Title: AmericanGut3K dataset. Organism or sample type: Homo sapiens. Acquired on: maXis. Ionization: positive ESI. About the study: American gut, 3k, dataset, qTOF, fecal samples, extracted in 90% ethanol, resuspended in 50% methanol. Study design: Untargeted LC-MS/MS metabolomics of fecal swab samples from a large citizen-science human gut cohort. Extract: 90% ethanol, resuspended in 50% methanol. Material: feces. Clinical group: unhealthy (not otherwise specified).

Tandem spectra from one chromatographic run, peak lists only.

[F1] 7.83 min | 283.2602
ProductMz	height %
265.2512	100.0
247.2521	40.0
242.2279	37.8
157.1667	56.7
139.1089	61.1
125.0954	60.0
119.0900	34.4
116.1057	35.5
114.0900	37.8
91.0529	35.5

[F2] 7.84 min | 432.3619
ProductMz	height %
432.3613	5.9
415.3540	22.1
414.3522	100.0
205.1315	8.8
191.1057	20.6
165.0886	7.2
152.0840	6.2
151.0748	49.1
116.9944	7.0
98.9834	44.4

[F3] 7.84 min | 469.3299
ProductMz	height %
469.3352	100.0
467.5380	10.3
467.2862	8.9
398.3198	7.3
313.0840	9.2
266.2453	8.4
237.1378	7.3
187.0371	57.9
160.0673	7.8
97.1078	10.3

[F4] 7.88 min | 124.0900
ProductMz	height %
124.0863	100.0
83.0592	2.0

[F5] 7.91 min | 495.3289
ProductMz	height %
495.3263	100.0
493.5473	10.3
493.3469	8.6
311.2946	79.5
222.1485	11.0
221.1335	8.8
177.1141	15.9
133.0859	21.6
98.9834	27.8
89.0608	15.9

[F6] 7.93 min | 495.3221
ProductMz	height %
495.3244	100.0
477.4110	4.6
313.2947	5.3
312.2895	5.4
311.2959	42.4
283.1750	5.0
166.0932	5.0
133.0851	12.8
124.0820	5.1
98.9847	7.4

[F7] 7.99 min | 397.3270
ProductMz	height %
397.3294	100.0
352.3633	8.3
336.1756	8.0
315.1610	6.4
310.3157	6.7
306.2109	7.0
282.1367	6.7
255.1644	7.0
161.9188	10.1
81.0699	6.7

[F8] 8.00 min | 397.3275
ProductMz	height %
397.3265	100.0
379.3365	4.3
366.2450	4.9
305.3182	3.4
241.1264	3.4
226.1198	4.3
203.1399	4.9
121.0976	5.1

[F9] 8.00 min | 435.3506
ProductMz	height %
433.3591	5.7
419.3711	7.3
395.2814	4.9
348.7219	4.6
267.1690	10.2
170.9733	4.9
126.9857	4.9
116.9923	10.6
100.9888	4.7
98.9837	100.0

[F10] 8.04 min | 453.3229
ProductMz	height %
453.3242	100.0
451.4344	5.0
391.3046	4.6
375.3745	6.5
275.1591	5.0
271.1418	4.4
228.1747	5.7
163.1496	5.0
151.0894	8.6
98.9829	6.7

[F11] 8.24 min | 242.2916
ProductMz	height %
216.1176	53.3
202.2182	66.7
172.9762	42.2
121.0590	48.9
114.9463	55.6
85.0977	100.0

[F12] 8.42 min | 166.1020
ProductMz	height %
166.0980	100.0
150.0722	4.5
137.1074	5.5
125.0868	5.0
124.0864	56.2
123.9939	5.1
123.0718	10.1
107.0880	3.2
97.0731	2.7

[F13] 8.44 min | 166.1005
ProductMz	height %
166.0970	97.0
148.1160	5.2
136.1130	4.5
126.9696	8.0
125.0745	20.3
125.0538	8.8
124.0855	100.0
107.0906	6.5
83.0607	5.5

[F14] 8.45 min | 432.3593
ProductMz	height %
432.3632	24.0
415.3511	3.4
197.0169	4.1
192.1056	4.5
191.1089	33.9
164.0847	6.6
151.0764	4.7
149.0565	2.7
116.9950	15.8
98.9840	100.0

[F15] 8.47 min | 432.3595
ProductMz	height %
432.3573	35.8
430.3697	11.7
430.3385	7.7
286.7643	10.2
267.1679	10.4
198.9560	7.3
191.1043	34.4
165.0581	8.2
98.9842	100.0
80.9710	6.4

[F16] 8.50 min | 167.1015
ProductMz	height %
167.1024	23.6
150.0672	7.4
148.0891	19.1
125.0989	9.1
124.0869	100.0
123.0785	5.8
85.0403	13.6
84.0430	9.4

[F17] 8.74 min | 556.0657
ProductMz	height %
554.4197	70.2
553.8635	50.0
283.1297	48.8
244.1680	86.9
215.1442	100.0
175.1333	72.7
149.1297	52.4
125.0954	46.4
124.0878	88.1
81.0291	56.0

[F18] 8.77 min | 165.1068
ProductMz	height %
147.0817	5.5
138.0686	11.1
125.0883	7.3
124.0861	100.0
85.0419	11.4
84.0467	12.1
83.0588	18.3

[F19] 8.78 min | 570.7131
ProductMz	height %
570.7120	100.0
568.8796	12.2
568.5759	16.8
568.3840	16.4
567.9572	18.5
567.7189	18.5
567.4044	27.7
168.0407	18.9
138.0516	13.9
117.0893	24.4

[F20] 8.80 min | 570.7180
ProductMz	height %
570.7164	100.0
568.5667	18.6
568.3915	15.1
567.9114	24.2
567.3959	16.7
392.0622	15.1
313.1971	16.7
239.2255	14.3
216.0583	17.1
117.0923	23.0

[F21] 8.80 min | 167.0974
ProductMz	height %
150.0649	19.5
149.1105	6.6
140.0474	6.6
126.0640	5.8
125.0720	23.0
124.0860	100.0
106.0621	5.5
85.0379	9.8
84.0426	11.6
83.0598	10.0

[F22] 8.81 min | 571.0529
ProductMz	height %
571.0563	100.0
568.5682	15.5
567.8950	9.4
485.7991	8.5
387.2418	8.5
313.2062	9.2
300.2833	12.8
273.2574	8.5
226.1641	7.5
117.0881	28.2

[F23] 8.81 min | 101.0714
ProductMz	height %
101.0705	100.0
82.0661	5.9

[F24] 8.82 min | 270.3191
ProductMz	height %
251.2332	71.8
211.0418	64.1
191.1510	100.0
188.1134	48.7
157.1249	82.0
125.0695	82.0
85.0985	89.7

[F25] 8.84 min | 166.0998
ProductMz	height %
166.0972	100.0
158.8865	4.3
148.0879	8.2
126.0725	2.5
125.0707	10.1
124.1101	3.2
124.0856	79.8
86.0553	3.2
85.0388	8.7
84.0417	3.3

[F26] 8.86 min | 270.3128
ProductMz	height %
270.3157	100.0
211.0341	8.9
199.1191	6.2
184.8829	4.9
175.8689	7.7
112.0640	4.0

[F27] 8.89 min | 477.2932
ProductMz	height %
475.4137	5.2
474.3431	5.3
474.2856	5.7
459.4384	5.3
435.3583	11.1
365.1681	12.1
309.1138	12.7
267.1653	14.4
253.0403	6.6
98.9838	100.0

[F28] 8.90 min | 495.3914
ProductMz	height %
493.5428	12.9
493.2459	11.5
457.3439	10.3
436.3636	25.5
435.3611	35.5
268.1695	11.7
267.1734	27.2
119.0815	10.9
98.9828	100.0
80.9719	8.9

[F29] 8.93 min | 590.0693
ProductMz	height %
590.0663	100.0
588.5499	9.2
586.4883	8.0
474.3890	14.4
310.3048	15.8
233.1769	16.4
217.0399	7.2
186.1244	12.7
175.1267	9.7
117.0921	15.6

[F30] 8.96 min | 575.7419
ProductMz	height %
573.3743	35.9
559.4600	31.4
389.2585	26.0
244.1689	17.1
233.1741	38.4
215.1453	62.2
186.1237	34.9
175.1328	31.7
117.0909	100.0
81.0295	21.6

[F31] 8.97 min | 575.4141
ProductMz	height %
575.4113	39.7
302.2073	19.0
291.2199	32.7
244.1656	32.5
215.1455	25.0
186.1231	24.8
175.1329	77.6
146.1101	20.1
117.0903	100.0
99.0787	29.1

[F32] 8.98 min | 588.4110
ProductMz	height %
585.4609	100.0
585.4034	36.0
455.9909	25.3
304.2272	40.7
303.2367	32.0
233.1742	30.0
208.1359	35.3
175.1325	30.0
165.0926	40.7
117.0896	33.3

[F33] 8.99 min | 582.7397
ProductMz	height %
496.3387	19.1
282.2798	20.0
273.1885	19.4
233.1715	20.9
186.1216	37.9
175.1337	47.6
157.1038	19.4
117.0895	100.0
99.0824	35.8
81.0315	17.9

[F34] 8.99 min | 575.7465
ProductMz	height %
313.1990	14.8
244.1654	37.8
233.1732	46.7
215.1470	29.0
186.1246	36.2
175.1320	47.0
157.1004	18.1
117.0909	100.0
99.0799	46.0
81.0290	23.0

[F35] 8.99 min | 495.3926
ProductMz	height %
493.2258	5.7
478.4594	4.7
457.3371	12.6
435.3637	19.4
301.1971	4.3
268.9676	5.0
267.1736	13.5
229.0477	5.1
98.9832	100.0
85.1011	3.9

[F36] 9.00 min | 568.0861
ProductMz	height %
565.5637	47.1
327.3332	24.1
310.3071	83.1
309.3222	26.4
299.3059	40.0
282.2779	76.6
233.1789	28.1
175.1322	100.0
117.0886	62.0
108.0843	26.1

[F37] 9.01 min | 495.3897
ProductMz	height %
493.5498	11.2
478.4617	10.8
457.3412	7.2
436.3635	8.1
435.3558	26.7
370.8804	6.4
236.2271	6.4
190.9016	6.4
116.9942	13.1
98.9837	100.0

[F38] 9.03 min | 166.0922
ProductMz	height %
166.0959	100.0
149.0659	1.8
148.0901	7.3
125.0809	4.2
124.0852	46.4
109.0404	2.2
107.0484	2.0
83.0632	6.7

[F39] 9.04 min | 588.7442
ProductMz	height %
586.0563	100.0
585.4552	57.9
561.3676	47.7
331.2211	64.8
247.8337	48.9
233.1750	75.0
228.1655	48.9
186.1214	61.3
175.1301	60.2
81.0298	56.8

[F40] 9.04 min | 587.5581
ProductMz	height %
586.0432	50.7
585.4634	100.0
558.0145	86.9
313.1711	66.7
215.1657	65.2
215.1416	60.9
186.1224	53.6
175.1332	68.1
168.1287	66.7
117.0895	65.2

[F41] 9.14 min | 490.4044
ProductMz	height %
490.4012	100.0
488.3539	8.1
487.3588	15.0
487.3202	8.4
225.1105	36.5
224.1028	9.6
151.0732	62.5
150.0665	35.2
122.0712	11.4
98.9868	11.1

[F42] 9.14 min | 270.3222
ProductMz	height %
267.7509	67.6
230.1330	85.3
208.1103	97.0
195.1204	67.6
150.0898	73.5
148.0893	82.3
127.1464	73.5
101.0708	97.0
85.1041	100.0
83.0872	79.4

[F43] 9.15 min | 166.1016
ProductMz	height %
149.0918	3.0
149.0736	4.3
148.0851	7.3
125.0881	10.1
124.0871	100.0
124.0535	4.3
123.0885	3.0
96.0783	2.9
84.0443	15.7
83.0590	3.5

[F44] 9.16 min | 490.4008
ProductMz	height %
490.3989	100.0
488.3664	8.0
488.3315	7.8
487.3594	21.4
226.1177	13.6
225.1112	36.8
223.0959	9.2
152.0782	8.4
151.0751	12.6
150.0680	16.8

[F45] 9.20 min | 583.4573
ProductMz	height %
583.4544	100.0
581.9187	31.0
581.5298	9.0
581.4101	22.7
575.0019	6.7
506.3588	6.0
310.3201	6.2
280.2627	5.7
125.0883	6.0
80.9465	5.5

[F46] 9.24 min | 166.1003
ProductMz	height %
166.0969	100.0
149.0820	2.4
148.0846	7.4
125.0907	7.5
125.0711	5.2
124.0860	48.5
124.0500	2.4
121.0726	1.7
84.0427	6.4
83.0610	3.0

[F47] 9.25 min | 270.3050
ProductMz	height %
250.9459	62.5
241.0833	80.0
231.1383	80.0
230.1415	100.0
209.1165	62.5
171.0959	42.5
149.0696	52.5
148.0859	60.0
108.0453	67.5
85.1006	60.0

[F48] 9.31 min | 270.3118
ProductMz	height %
270.3158	100.0
268.2588	5.1
231.1217	5.6
230.1369	6.1
228.1269	3.9
211.0531	8.3
177.0987	5.6
108.0425	6.8
85.1012	15.8
83.0828	6.3

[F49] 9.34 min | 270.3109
ProductMz	height %
270.3145	100.0
253.7879	8.4
233.0636	7.7
230.1395	8.2
198.1105	6.1
189.1130	5.4
124.0834	7.2
111.1199	8.6
102.0660	6.3
100.1190	7.7

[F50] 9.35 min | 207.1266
ProductMz	height %
207.1237	100.0
176.1474	4.9
166.1175	10.2
166.0971	15.1
165.1137	60.6
165.0468	6.1
150.0678	4.7
149.9767	8.9
148.0840	13.3
124.0876	17.0

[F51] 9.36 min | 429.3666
ProductMz	height %
427.3418	13.3
427.2988	39.8
311.2980	16.6
219.1367	18.8
215.1389	21.8
205.1155	13.0
193.1235	12.1
167.1037	13.5
165.0916	100.0
151.0734	12.1

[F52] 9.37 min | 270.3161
ProductMz	height %
270.3174	100.0
254.1230	3.9
230.1458	6.1
211.0467	3.3
176.0963	3.2
169.0699	4.4
160.0490	3.5
149.0916	3.3
86.0597	3.1
85.1037	8.2

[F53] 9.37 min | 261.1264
ProductMz	height %
261.1300	100.0
231.1703	6.7
217.1436	8.2
188.0686	6.7
182.1241	6.4
175.0652	32.0

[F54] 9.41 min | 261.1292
ProductMz	height %
261.1302	100.0
204.1026	6.3
188.0672	7.3
175.0648	19.0
174.0531	5.2

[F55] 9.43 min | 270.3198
ProductMz	height %
231.1262	39.6
230.1347	100.0
229.1454	50.0
226.2495	41.7
211.0452	41.7
174.1029	52.1
150.0509	43.8
124.0824	52.1
122.0715	39.6
116.0293	56.3

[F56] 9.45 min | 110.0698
ProductMz	height %
110.0707	100.0
83.0597	3.6

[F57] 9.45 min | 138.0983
ProductMz	height %
119.9969	100.0

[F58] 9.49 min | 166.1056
ProductMz	height %
149.0739	2.8
148.0835	6.1
125.0854	9.1
124.1134	3.0
124.0860	100.0
123.0896	2.5
111.0886	2.5
97.0767	3.5
83.0740	2.5
83.0603	3.9

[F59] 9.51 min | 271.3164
ProductMz	height %
271.3190	100.0
256.2628	10.4
254.2421	9.9
230.1432	31.9
229.1299	13.7
200.1039	14.3
197.2234	11.5
184.8844	11.0
161.1068	18.7
154.0789	14.3

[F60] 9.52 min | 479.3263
ProductMz	height %
479.3234	100.0
455.3096	6.3
436.2752	7.1
435.3596	9.4
407.8114	7.8
311.1313	7.3
259.1089	7.1
187.1247	6.3
109.0998	9.8
98.9825	18.6
